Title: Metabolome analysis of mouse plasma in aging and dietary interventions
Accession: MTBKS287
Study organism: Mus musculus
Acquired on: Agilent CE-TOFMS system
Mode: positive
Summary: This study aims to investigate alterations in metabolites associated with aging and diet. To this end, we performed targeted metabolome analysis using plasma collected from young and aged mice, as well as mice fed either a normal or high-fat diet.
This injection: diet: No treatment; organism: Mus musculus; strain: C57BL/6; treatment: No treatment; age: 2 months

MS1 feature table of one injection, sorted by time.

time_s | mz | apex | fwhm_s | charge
1439 | 65.996 | 8.8e3 | 4 | -
1439 | 297.238 | 2.6e3 | 7 | -
1440 | 68.018 | 4.3e3 | 5 | -
1440 | 297.245 | 2.6e3 | 16 | -
1442 | 97.171 | 5.1e3 | 16 | -
1442 | 87.042 | 4.2e3 | 1294 | -
1442 | 64.976 | 2.7e3 | 5 | -
1443 | 66.408 | 5.8e3 | 7 | -
1444 | 66.182 | 1.2e4 | 5 | -
1444 | 66.427 | 5.9e3 | 4 | -
1444 | 151.094 | 4.9e3 | 933 | -
1444 | 66.803 | 4.1e3 | 11 | -
1444 | 162.995 | 3.8e3 | 4 | -
1446 | 67.550 | 2.2e3 | 13 | -
1446 | 66.024 | 8.5e3 | 5 | -
1448 | 55.037 | 1.1e4 | 5 | -
1448 | 66.484 | 5.3e3 | 5 | -
1448 | 116.996 | 4.9e3 | 9 | -
1448 | 51.106 | 2.3e3 | 37 | -
1449 | 413.330 | 3.1e3 | 9 | -
1450 | 487.366 | 2.8e3 | 7 | -
1452 | 64.980 | 2.8e3 | 7 | -
1453 | 51.106 | 2.3e3 | 37 | -
1453 | 385.297 | 2.2e3 | 17 | -
1454 | 311.260 | 3.9e3 | 7 | -
1454 | 97.173 | 3.5e3 | 5 | -
1454 | 162.990 | 4.9e3 | 33 | -
1454 | 311.254 | 4.4e3 | 16 | -
1454 | 87.080 | 2.6e3 | 27 | -
1455 | 135.023 | 4.4e3 | 5 | -
1455 | 179.029 | 3.6e3 | 1259 | -
1455 | 101.009 | 2.7e3 | 11 | -
1455 | 83.149 | 2.7e3 | 14 | -
1455 | 137.032 | 2.4e3 | 40 | -
1456 | 67.455 | 2.3e3 | 11 | -
1457 | 66.385 | 5.9e3 | 5 | -
1457 | 413.323 | 3.5e3 | 6 | -
1457 | 107.069 | 3.4e3 | 5 | -
1458 | 97.170 | 6.0e3 | 6 | -
1458 | 66.846 | 3.6e3 | 8 | -
1458 | 84.077 | 2.6e3 | 195 | -
1460 | 182.032 | 3.0e3 | 31 | -
1460 | 68.019 | 4.1e3 | 7 | -
1461 | 66.870 | 3.3e3 | 7 | -
1462 | 55.037 | 1.0e4 | 5 | -
1462 | 65.949 | 9.7e3 | 5 | -
1462 | 65.790 | 1.2e4 | 5 | -
1462 | 66.380 | 6.0e3 | 5 | -
1462 | 66.733 | 4.0e3 | 6 | -
1462 | 64.980 | 2.6e3 | 7 | -
1463 | 66.601 | 4.6e3 | 9 | -
1464 | 311.254 | 4.4e3 | 12 | -
1464 | 267.228 | 2.3e3 | 10 | -
1465 | 101.013 | 2.5e3 | 14 | -
1466 | 129.029 | 9.2e3 | 4 | -
1466 | 66.544 | 5.0e3 | 9 | -
1466 | 64.905 | 2.2e3 | 7 | -
1466 | 162.995 | 3.8e3 | 25 | -
1466 | 165.008 | 2.5e3 | 9 | -
1467 | 66.024 | 9.0e3 | 11 | -
1467 | 66.408 | 5.7e3 | 5 | -
1467 | 116.996 | 4.9e3 | 19 | -
1468 | 67.408 | 2.4e3 | 5 | -
1469 | 64.018 | 3.1e3 | 9 | -
1469 | 182.033 | 2.9e3 | 9 | -
1470 | 68.067 | 2.5e3 | 13 | -
1470 | 107.072 | 3.5e3 | 25 | -
1470 | 487.358 | 2.9e3 | 3 | -
1470 | 67.564 | 2.3e3 | 8 | -
1471 | 67.295 | 2.6e3 | 6 | -
1472 | 421.354 | 2.5e3 | 1089 | -
1474 | 55.037 | 1.0e4 | 6 | -
1474 | 97.170 | 5.4e3 | 7 | -
1474 | 66.540 | 5.0e3 | 3 | -
1474 | 68.017 | 4.2e3 | 23 | -
1474 | 487.364 | 2.8e3 | 4 | -
1474 | 83.149 | 2.7e3 | 12 | -
1474 | 64.858 | 2.3e3 | 9 | -
1475 | 97.202 | 3.1e3 | 5 | -
1476 | 66.024 | 8.4e3 | 5 | -
1476 | 93.050 | 3.9e3 | 23 | -
1476 | 182.038 | 3.0e3 | 19 | -
1476 | 101.009 | 2.6e3 | 11 | -
1476 | 66.502 | 5.4e3 | 9 | -
1476 | 66.780 | 3.7e3 | 6 | -
1477 | 413.323 | 3.9e3 | 40 | -
1477 | 165.014 | 2.5e3 | 13 | -
1480 | 165.008 | 2.6e3 | 7 | -
1482 | 129.033 | 9.4e3 | 23 | -
1482 | 297.238 | 2.9e3 | 6 | -
1482 | 137.032 | 2.2e3 | 10 | -
1484 | 162.990 | 3.7e3 | 13 | -
1485 | 116.996 | 5.0e3 | 22 | -
1485 | 311.254 | 4.5e3 | 21 | -
1486 | 66.305 | 6.9e3 | 6 | -
1486 | 66.483 | 5.4e3 | 6 | -
1486 | 487.358 | 2.9e3 | 27 | -
1487 | 93.019 | 7.0e3 | 1634 | -
1487 | 93.053 | 3.9e3 | 37 | -
1487 | 67.021 | 3.4e3 | 11 | -
